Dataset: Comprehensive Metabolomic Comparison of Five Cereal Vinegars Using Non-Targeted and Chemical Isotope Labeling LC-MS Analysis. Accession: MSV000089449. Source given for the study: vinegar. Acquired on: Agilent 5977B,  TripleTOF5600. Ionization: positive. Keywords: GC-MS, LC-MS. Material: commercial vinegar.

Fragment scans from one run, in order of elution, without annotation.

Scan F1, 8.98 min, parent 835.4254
159.0079   36 | 177.0227   30 | 205.0159   34 | 249.0881   93 | 267.1004   42 | 295.0852   21 | 369.1465   263 | 397.1383   300 | 415.0373   37 | 415.1531   1000 | 625.2031   33 | 625.2860   477

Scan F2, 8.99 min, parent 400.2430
69.0716   34 | 70.0671   62 | 76.0420   55 | 84.0462   39 | 86.0967   46 | 98.0991   77 | 102.0685   27 | 116.0720   110 | 128.1080   26 | 144.1010   1000 | 156.1081   21 | 180.0972   31 | 184.1457   27 | 186.0763   34 | 189.0492   20 | 190.0496   41 | 190.0625   46 | 210.1468   74 | 211.1534   53 | 212.1559   24 | 227.1162   40 | 228.1593   102 | 229.1510   42 | 250.1043   21 | 257.1833   349 | 267.1707   43 | 285.1833   56 | 354.1585   31 | 382.1169   32

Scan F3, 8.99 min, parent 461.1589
84.9640   25 | 159.0115   1000 | 177.0227   206 | 183.0883   147 | 187.0064   150 | 205.0180   325 | 211.1391   60 | 247.1080   59 | 249.0912   760 | 251.0208   246 | 251.1137   26 | 267.0994   69 | 295.0900   47 | 369.1512   551 | 397.1406   501 | 397.1943   22 | 415.1487   647 | 443.2168   35

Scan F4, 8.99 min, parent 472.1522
68.0508   20 | 123.9833   23 | 126.0001   43 | 137.9969   22 | 151.0449   24 | 166.9941   46 | 169.0036   65 | 169.9833   21 | 174.9836   63 | 181.0049   54 | 195.0181   161 | 208.9997   97 | 219.0276   27 | 220.0453   30 | 223.0144   62 | 224.9941   38 | 263.0485   129 | 265.0638   298 | 267.0776   37 | 281.0676   21 | 283.0737   960 | 357.1207   21 | 385.1205   1000 | 403.1273   21 | 413.1189   79 | 431.1190   191

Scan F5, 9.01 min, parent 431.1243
70.0641   51 | 86.0984   98 | 123.9835   91 | 144.9915   39 | 152.0678   60 | 159.0117   286 | 168.0113   84 | 174.9843   119 | 181.0080   88 | 187.0055   45 | 195.0213   125 | 203.1424   93 | 205.0169   128 | 208.9998   200 | 211.1476   107 | 213.1155   131 | 219.0480   48 | 223.0118   36 | 225.0013   92 | 225.1228   37 | 229.1117   86 | 243.1245   38 | 243.1340   76 | 263.0507   145 | 263.0646   40 | 265.0561   244 | 265.0704   265 | 279.0732   54 | 283.0733   1000 | 304.1172   43 | 353.0745   153 | 371.0806   63 | 385.1181   773 | 413.1070   66 | 413.1314   50 | 431.1192   51

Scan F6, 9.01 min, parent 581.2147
159.0119   645 | 161.0209   27 | 177.0217   243 | 187.0055   114 | 205.0171   461 | 223.0289   20 | 249.0897   326 | 251.0247   39 | 267.1007   49 | 307.0609   48 | 325.0765   135 | 335.0579   106 | 341.0810   23 | 353.0694   526 | 369.1495   305 | 371.0795   1000 | 395.0703   23 | 397.1385   208 | 413.8273   22 | 415.1538   518 | 433.1525   27

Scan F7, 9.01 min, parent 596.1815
55.9373   35 | 72.9367   40 | 137.9754   45 | 147.9607   87 | 147.9949   25 | 160.9705   25 | 161.9751   86 | 163.9503   29 | 163.9886   33 | 164.9704   38 | 175.9925   111 | 178.9793   149 | 189.9687   26 | 191.9859   326 | 192.9557   30 | 209.9962   511 | 218.9946   34 | 221.9991   50 | 226.0024   70 | 237.9946   267 | 248.0191   26 | 264.0543   51 | 358.0600   25 | 358.1341   147 | 368.1507   40 | 370.1393   221 | 384.1124   26 | 385.1329   26 | 386.0379   36 | 386.0611   30 | 386.1312   1000 | 414.1176   38 | 414.1358   49 | 432.1349   200 | 578.2297   47 | 596.1876   72

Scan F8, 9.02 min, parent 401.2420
70.0711   216 | 76.0422   30 | 86.0941   39 | 86.1053   52 | 98.0967   83 | 99.1001   42 | 103.0582   57 | 116.0659   45 | 116.0735   83 | 130.0603   32 | 144.0836   201 | 144.1017   1000 | 145.1036   679 | 148.0766   34 | 154.0670   104 | 158.0981   35 | 168.0633   91 | 171.0877   164 | 176.9975   37 | 183.0921   265 | 189.0363   58 | 190.9797   58 | 193.0928   78 | 203.1035   60 | 222.1059   42 | 229.1527   148 | 251.1441   133 | 257.1807   67 | 258.1174   90 | 258.1890   202 | 263.0889   136 | 265.0470   91 | 269.0888   69 | 269.1235   69 | 286.1784   213 | 315.0804   273

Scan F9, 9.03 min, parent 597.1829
178.9843   114 | 191.9917   265 | 192.9893   177 | 210.0018   154 | 210.9955   147 | 211.0067   154 | 212.1035   124 | 223.0841   95 | 237.9898   228 | 238.9979   164 | 240.1029   148 | 264.0645   121 | 282.9565   143 | 283.0793   143 | 341.0649   118 | 341.1592   118 | 343.0584   138 | 358.1305   181 | 359.1331   272 | 369.1288   122 | 369.1497   335 | 371.1296   235 | 385.1075   250 | 386.0496   125 | 386.1180   321 | 386.1323   323 | 387.0584   188 | 387.1274   1000 | 431.1176   132 | 431.1420   198 | 432.1320   88 | 433.1303   287 | 454.2255   204 | 482.2255   255 | 549.2112   100 | 579.2584   192

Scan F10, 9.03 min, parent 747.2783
159.0106   98 | 177.0200   69 | 205.0163   161 | 251.0347   22 | 307.0664   41 | 325.0740   68 | 335.0566   26 | 342.2087   26 | 353.0484   53 | 353.0697   186 | 369.1429   32 | 369.1564   77 | 371.0791   1000 | 397.1314   23 | 397.1560   75 | 415.0568   77 | 415.1423   149 | 415.1628   214 | 537.1528   147 | 581.0956   34 | 581.1952   85 | 581.2256   272 | 615.1901   35 | 630.2273   35 | 729.3101   57 | 747.2705   147

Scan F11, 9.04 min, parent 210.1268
77.0403   19 | 78.0470   10 | 91.0562   19 | 115.0537   76 | 126.0443   28 | 127.0529   32 | 128.0622   74 | 129.0679   18 | 139.0529   44 | 140.0565   40 | 141.0689   79 | 151.0499   15 | 152.0604   63 | 153.0643   78 | 154.0755   24 | 155.0845   74 | 165.0673   41 | 166.0682   46 | 167.0717   199 | 168.0814   40 | 170.0955   11 | 178.0776   10 | 180.0807   68 | 181.0888   78 | 182.0933   135 | 183.0975   15 | 183.1111   9 | 184.1113   10 | 192.0785   23 | 193.0889   48 | 194.0958   71 | 195.1039   19 | 205.0902   12 | 208.1048   25 | 208.1150   44 | 210.1266   1000

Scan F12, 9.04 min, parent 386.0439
55.9377   39 | 70.0676   43 | 72.0840   41 | 91.0552   47 | 116.0708   63 | 118.0442   47 | 120.9753   29 | 128.0729   101 | 131.9664   51 | 144.9969   31 | 160.9654   22 | 163.9916   84 | 173.9763   43 | 174.9880   45 | 176.9623   82 | 190.9951   24 | 191.9865   1000 | 193.0004   39 | 208.9572   35 | 209.9967   525 | 212.1463   49 | 219.9816   35 | 227.0975   23 | 237.9904   127 | 255.1379   31 | 322.1764   31

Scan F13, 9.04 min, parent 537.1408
159.0113   877 | 177.0216   318 | 187.0058   81 | 205.0159   415 | 223.0365   23 | 251.0216   26 | 282.0578   22 | 307.0642   113 | 325.0725   140 | 335.0677   126 | 353.0690   528 | 371.0787   1000

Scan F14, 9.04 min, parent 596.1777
70.0681   38 | 92.0630   37 | 147.9595   111 | 151.9927   38 | 160.9686   55 | 161.9822   42 | 163.9559   49 | 163.9872   46 | 175.9938   169 | 178.9781   156 | 189.9703   56 | 191.9862   316 | 210.0006   394 | 222.0036   122 | 226.0035   107 | 237.9898   297 | 240.0908   63 | 340.0399   42 | 358.0377   58 | 358.1229   68 | 358.1466   92 | 368.1581   176 | 370.1143   54 | 370.1396   264 | 384.1290   80 | 386.0365   119 | 386.0639   60 | 386.1291   1000 | 414.1028   62 | 414.1204   103 | 414.1423   47 | 430.1471   85 | 432.1239   138 | 432.1446   190 | 448.1466   43 | 481.2426   56

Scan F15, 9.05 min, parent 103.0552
50.0185   889 | 51.0254   1000 | 52.0324   42 | 55.9584   22 | 56.9674   362 | 58.0672   288 | 61.0076   45 | 62.0167   91 | 74.0144   50 | 74.0928   25 | 77.0383   760 | 78.0447   154

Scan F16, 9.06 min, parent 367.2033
55.0584   97 | 72.0826   277 | 73.0832   84 | 74.0627   169 | 96.0447   240 | 97.0438   80 | 120.0814   206 | 121.0893   189 | 128.1096   185 | 130.0848   75 | 136.0406   114 | 139.1028   77 | 166.0837   168 | 167.0929   190 | 173.1321   269 | 174.1390   151 | 189.0614   67 | 192.0967   68 | 201.1297   347 | 202.1276   70 | 203.0677   70 | 207.1149   482 | 208.1183   634 | 221.1278   73 | 231.0776   74 | 236.0967   75 | 243.1440   76 | 254.0409   104 | 254.1212   117 | 267.1294   240 | 268.1344   241 | 303.1234   85 | 321.1430   161 | 323.1659   117 | 349.2115   137 | 367.1993   1000

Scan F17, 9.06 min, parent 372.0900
56.9678   92 | 70.0665   34 | 73.0477   271 | 74.0513   58 | 112.0410   50 | 130.0690   62 | 149.0486   50 | 159.0112   1000 | 160.0136   779 | 177.0183   256 | 178.0243   262 | 187.0025   37 | 187.0158   65 | 188.0082   93 | 205.0179   131 | 206.0217   331 | 223.9393   41 | 224.0228   61 | 227.0428   61 | 248.9875   64 | 249.9935   199 | 250.9696   204 | 251.9707   285 | 266.0150   83 | 266.9990   344 | 268.0004   686 | 280.0670   46 | 281.0389   34 | 282.0557   216 | 308.0649   36 | 354.0789   192 | 354.1837   51 | 356.0487   71 | 356.0641   135 | 356.0923   51 | 372.0924   125

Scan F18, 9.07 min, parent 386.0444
55.9371   44 | 70.0667   54 | 72.0830   45 | 72.9394   20 | 91.0557   54 | 116.0694   63 | 118.0424   43 | 128.0693   21 | 131.9623   42 | 160.9737   26 | 161.9752   30 | 163.9926   76 | 173.9845   25 | 174.9832   29 | 176.9539   27 | 176.9652   70 | 191.9858   1000 | 192.9941   34 | 209.9973   625 | 219.9817   40 | 220.0005   34 | 237.9950   143 | 239.1388   36 | 368.1539   68

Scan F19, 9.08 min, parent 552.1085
55.9380   56 | 72.0818   51 | 118.0439   41 | 147.9578   63 | 160.9667   52 | 160.9805   47 | 163.9854   43 | 163.9947   38 | 173.9968   39 | 174.9878   39 | 178.9786   190 | 191.9867   877 | 192.9879   62 | 209.9961   1000 | 213.1170   54 | 218.9879   44 | 219.9738   66 | 220.0014   22 | 226.1095   45 | 231.0832   23 | 237.9918   829 | 260.1006   48 | 285.1208   38 | 296.0472   103 | 320.1609   120 | 330.1523   27 | 340.0420   69 | 342.0508   83 | 358.0443   148 | 386.0294   167 | 386.0466   359 | 386.0943   44 | 386.1635   44 | 433.2476   109 | 511.1570   51 | 534.2349   52

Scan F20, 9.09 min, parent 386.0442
55.9358   46 | 70.0671   43 | 72.0840   33 | 91.0554   68 | 116.0714   22 | 118.0401   52 | 119.9672   25 | 131.9642   37 | 159.0078   39 | 163.9919   87 | 173.9827   27 | 174.9824   22 | 176.9639   84 | 191.9861   1000 | 192.9949   28 | 209.9964   581 | 219.9843   52 | 237.9884   180 | 245.1139   23 | 269.1294   34 | 295.0016   29 | 340.2034   31

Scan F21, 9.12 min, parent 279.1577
57.0747   21 | 65.0408   49 | 77.0404   24 | 86.1009   24 | 91.0529   24 | 93.0351   40 | 103.0554   24 | 109.0599   20 | 120.0815   109 | 121.0301   136 | 121.0622   24 | 149.0235   1000 | 159.0905   100 | 162.0885   30 | 171.0908   71 | 172.0967   34 | 201.0449   128 | 206.1454   21

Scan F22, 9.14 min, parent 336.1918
55.0556   78 | 72.0824   808 | 103.0544   66 | 105.0751   22 | 107.0540   31 | 120.0824   363 | 131.0601   45 | 132.0774   30 | 136.0649   23 | 143.1186   1000 | 145.0899   21 | 159.0044   22 | 166.0853   298 | 170.0450   40 | 171.1037   37 | 171.1137   192 | 175.0352   40 | 177.1007   23 | 178.0824   29 | 244.1245   20 | 245.1078   27 | 265.1580   28 | 289.1192   22 | 295.1055   30 | 318.1145   70 | 336.1875   44

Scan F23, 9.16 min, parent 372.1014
70.0686   151 | 72.0823   96 | 73.0492   363 | 74.0505   212 | 110.0718   161 | 129.0515   76 | 156.0654   233 | 159.0075   194 | 160.0168   135 | 178.0862   71 | 178.9630   134 | 179.9631   72 | 183.1402   208 | 205.0178   134 | 207.0328   192 | 222.0912   80 | 222.9374   80 | 223.9274   99 | 228.1320   181 | 249.9850   264 | 250.9674   349 | 251.9690   380 | 265.0242   152 | 266.0304   152 | 267.0012   240 | 267.9987   1000 | 281.0410   201 | 282.0495   325 | 283.9960   90 | 285.0100   203 | 286.1040   90 | 339.0895   98 | 354.0652   113 | 354.1493   126 | 356.0742   529 | 372.1003   77

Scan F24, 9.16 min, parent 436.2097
72.0770   52 | 84.0409   23 | 87.0557   16 | 96.0432   55 | 110.0601   24 | 116.0674   18 | 120.0832   28 | 127.0518   19 | 146.0858   30 | 152.0719   28 | 166.0559   22 | 166.0830   65 | 166.0995   22 | 169.1004   15 | 180.0881   30 | 186.1211   54 | 203.0729   16 | 214.1152   33 | 216.0318   16 | 226.1731   34 | 227.1185   17 | 254.1130   36 | 285.0994   28 | 286.1261   38 | 293.1479   439 | 297.0800   29 | 303.1419   20 | 314.1524   20 | 321.1351   20 | 321.1490   15 | 326.0520   20 | 341.1743   21 | 392.1966   33 | 418.1866   69 | 418.2068   34 | 436.2098   1000

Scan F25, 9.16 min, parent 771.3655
129.1006   16 | 136.0775   50 | 143.0806   17 | 186.0886   31 | 197.1293   22 | 227.0951   17 | 257.1147   25 | 257.1316   23 | 257.1671   30 | 283.1394   29 | 285.1503   39 | 300.1655   70 | 311.1711   35 | 325.1950   36 | 328.1584   16 | 328.1897   31 | 328.2107   21 | 345.1180   16 | 345.1421   48 | 356.1869   22 | 356.2052   27 | 382.2050   59 | 389.1784   17 | 399.2384   155 | 420.2181   35 | 427.2301   248 | 427.2554   48 | 448.1955   49 | 458.2301   18 | 562.2983   72 | 572.2538   21 | 572.2884   48 | 590.2981   115 | 629.2834   36 | 753.3727   55 | 771.3670   1000

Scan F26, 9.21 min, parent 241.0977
113.0410   22 | 115.0553   133 | 120.0839   21 | 126.0467   41 | 127.0547   156 | 128.0480   56 | 130.0632   30 | 140.0499   117 | 142.0658   28 | 153.0584   65 | 154.0639   469 | 159.0132   37 | 166.0598   28 | 167.0636   218 | 168.0788   60 | 169.0767   62 | 179.0581   37 | 181.0756   758 | 182.0812   28 | 193.0781   64 | 194.0835   43 | 195.0899   780 | 223.0850   1000 | 241.0941   227

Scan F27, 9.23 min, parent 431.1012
130.9809   29 | 159.0860   30 | 160.9908   138 | 163.0073   68 | 173.9957   49 | 177.9933   90 | 191.0436   56 | 193.0152   33 | 201.9939   29 | 213.1249   40 | 217.0190   46 | 220.0050   170 | 235.0278   1000 | 253.0348   69 | 343.9860   22 | 413.1226   24

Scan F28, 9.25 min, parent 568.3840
70.0647   161 | 72.0835   38 | 86.0999   42 | 115.0896   73 | 129.0612   51 | 169.0656   59 | 171.1485   59 | 177.0482   60 | 185.1640   200 | 213.1445   157 | 213.1603   231 | 221.9630   67 | 226.1158   238 | 229.1431   68 | 230.0268   86 | 231.1111   69 | 235.0237   69 | 243.1460   1000 | 264.1472   73 | 275.1885   56 | 326.2535   82 | 330.2384   62 | 339.0627   125 | 352.2253   64 | 367.0745   87 | 372.0909   87 | 403.0154   45 | 437.2402   47 | 494.0899   100 | 509.0824   76 | 509.1086   191 | 524.2083   103 | 527.1161   104 | 550.2357   159 | 550.2693   212 | 568.3804   417

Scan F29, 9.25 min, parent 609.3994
72.0838   266 | 86.0976   327 | 120.0797   125 | 171.1497   705 | 172.1521   396 | 173.1286   116 | 175.1175   83 | 177.0580   176 | 178.0584   101 | 186.1717   138 | 199.1420   1000 | 200.1457   401 | 214.1613   111 | 217.1586   149 | 231.1767   115 | 232.1758   87 | 235.0300   213 | 279.0885   253 | 279.1724   798 | 280.1000   169 | 280.1790   252 | 315.0399   134 | 330.2239   161 | 330.2417   412 | 331.2404   377 | 331.2531   287 | 333.1183   92 | 351.1640   189 | 369.1214   97 | 413.0312   77 | 413.0541   77 | 413.1023   487 | 413.1223   257 | 420.1981   155 | 591.2242   92 | 591.2851   92

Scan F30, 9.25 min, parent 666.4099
70.0627   43 | 70.0711   43 | 86.1037   87 | 144.1011   477 | 150.0582   83 | 166.0996   22 | 171.1557   22 | 173.1295   67 | 195.9765   48 | 199.1426   168 | 243.1668   805 | 271.1518   251 | 271.1693   363 | 279.1566   57 | 279.1725   312 | 299.1612   88 | 310.0016   120 | 312.1920   150 | 327.0927   61 | 337.1811   31 | 370.2041   65 | 372.1318   65 | 380.1699   99 | 388.2410   1000 | 402.1970   136 | 404.1693   68 | 440.1355   107 | 470.0789   110 | 470.2946   74 | 630.1533   128 | 648.2284   389 | 648.2913   216

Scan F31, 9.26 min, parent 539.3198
112.1139   30 | 119.0457   29 | 129.1419   21 | 146.9712   24 | 147.0414   72 | 151.0742   33 | 155.1171   14 | 163.0786   29 | 177.0521   15 | 191.0704   144 | 204.1041   28 | 207.0086   20 | 213.1233   25 | 214.1856   17 | 218.1143   25 | 222.9619   13 | 231.1066   19 | 247.1460   24 | 248.1254   87 | 250.9910   67 | 263.0806   14 | 317.1739   20 | 319.2080   63 | 343.0205   16 | 343.0511   102 | 343.0945   16 | 375.2385   38 | 392.1744   17 | 393.2887   51 | 396.1516   39 | 465.2656   18 | 475.2009   25 | 521.1847   13 | 521.2259   19 | 521.2999   39 | 539.3156   1000

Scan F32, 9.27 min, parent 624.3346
70.0672   187 | 86.1003   145 | 129.0636   92 | 144.1084   49 | 183.1505   747 | 211.1342   39 | 211.1478   187 | 240.1054   126 | 247.1071   43 | 270.1827   22 | 278.0851   23 | 284.0687   68 | 295.1035   23 | 309.1523   24 | 309.1647   48 | 310.2177   48 | 322.0078   97 | 323.0140   97 | 331.0737   49 | 337.1463   336 | 337.1667   50 | 346.1890   113 | 348.1621   51 | 352.2067   76 | 352.2274   165 | 385.2255   120 | 385.2475   346 | 422.2410   471 | 422.2702   56 | 428.0683   168 | 430.1147   28 | 450.2071   29 | 450.2346   561 | 450.2525   129 | 549.2996   1000 | 606.2106   200

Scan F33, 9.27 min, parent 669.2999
86.0983   153 | 164.0698   40 | 166.0869   61 | 171.1485   31 | 199.1376   67 | 213.1150   57 | 213.1274   52 | 279.1133   26 | 279.1286   39 | 279.1688   1000 | 330.2448   86 | 355.0875   59 | 381.0763   31 | 383.1517   23 | 393.0552   47 | 410.2379   32 | 411.1073   32 | 415.1259   32 | 429.0733   49 | 473.1089   223 | 561.2190   37 | 651.2245   60 | 669.2991   112

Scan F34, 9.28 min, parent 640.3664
70.0716   117 | 116.0685   120 | 129.1077   42 | 177.0509   74 | 199.1064   52 | 210.1277   135 | 213.1235   1000 | 222.0133   55 | 225.1586   84 | 279.1595   124 | 290.1374   32 | 297.1626   96 | 311.1777   66 | 329.1861   135 | 352.2209   140 | 354.1824   105 | 354.2032   262 | 396.1471   111 | 400.2277   112 | 410.2232   75 | 428.2621   77 | 444.0915   353 | 525.3181   43 | 622.3757   742 | 640.3718   679

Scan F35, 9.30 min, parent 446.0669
55.9361   115 | 147.0771   143 | 150.9428   116 | 176.9564   94 | 176.9657   282 | 185.0986   96 | 186.1148   161 | 190.9770   862 | 192.9692   131 | 192.9957   98 | 193.9727   476 | 195.9823   132 | 204.1049   101 | 206.0045   203 | 206.9759   102 | 207.9862   170 | 208.9878   239 | 222.9714   317 | 224.0047   318 | 224.0165   862 | 233.1116   108 | 252.0027   150 | 253.1017   150 | 255.0807   151 | 266.0727   154 | 283.1261   278 | 313.0067   250 | 326.0290   298 | 369.0520   136 | 372.0277   205 | 387.0306   93 | 387.0513   487 | 400.1925   189 | 400.2335   141 | 428.1838   219 | 428.2034   1000

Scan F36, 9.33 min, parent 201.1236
55.0223   130 | 55.9368   196 | 56.9428   529 | 56.9749   132 | 60.0491   475 | 86.0999   325 | 91.0554   334 | 93.0736   253 | 97.9686   563 | 100.9379   88 | 128.9424   199 | 129.0714   298 | 141.0520   520 | 160.0996   332 | 160.9731   1000 | 201.1275   372

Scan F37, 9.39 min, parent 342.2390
70.0673   316 | 86.0982   1000 | 98.0597   21 | 114.0916   22 | 116.0707   714 | 192.1011   87 | 199.0476   68 | 199.1810   761 | 227.1733   179 | 229.1540   137 | 240.0862   20 | 250.1480   26 | 296.1873   37

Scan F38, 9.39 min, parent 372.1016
70.0676   67 | 73.0487   274 | 74.0444   36 | 86.0989   67 | 120.0564   37 | 133.0080   78 | 142.0815   40 | 147.0719   72 | 150.0477   52 | 174.0405   34 | 179.1225   34 | 191.0664   47 | 195.1012   36 | 208.1460   61 | 223.9346   51 | 229.1456   51 | 242.0952   59 | 248.9955   60 | 249.9907   74 | 250.9675   281 | 251.9706   262 | 266.0116   41 | 266.0266   124 | 266.9712   55 | 267.0049   290 | 267.9978   1000 | 282.0393   43 | 282.0542   213 | 285.9967   43 | 318.2365   45 | 340.0381   47 | 354.1133   48 | 354.1996   64 | 356.0604   168 | 356.0757   135 | 356.0899   48

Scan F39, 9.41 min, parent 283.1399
70.0667   236 | 72.0843   407 | 109.0828   294 | 120.0833   185 | 123.0952   438 | 124.0382   1000 | 128.0553   191 | 137.0746   462 | 138.1004   265 | 151.0921   277 | 151.1249   520 | 152.0421   278 | 153.0671   698 | 170.0527   294 | 170.0908   368 | 179.0827   226 | 180.0912   303 | 181.0759   797 | 182.0983   951 | 182.1077   228 | 195.0951   472 | 196.0948   316 | 197.1054   317 | 201.0502   840 | 206.0799   243 | 210.1173   409 | 221.0868   335 | 223.1438   674 | 237.1371   999 | 238.1454   261 | 239.1478   611 | 239.1619   262 | 247.0569   266 | 265.1169   275 | 265.1542   643 | 268.0894   554

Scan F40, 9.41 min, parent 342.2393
70.0672   435 | 86.0983   1000 | 98.0638   26 | 116.0723   592 | 126.0553   26 | 136.0737   22 | 164.0725   25 | 164.1067   25 | 176.0711   38 | 177.0761   20 | 192.1028   152 | 197.1294   23 | 199.1811   734 | 210.0907   25 | 218.1214   48 | 227.1753   164 | 229.1579   87 | 231.1220   20 | 314.1753   20 | 324.1802   21
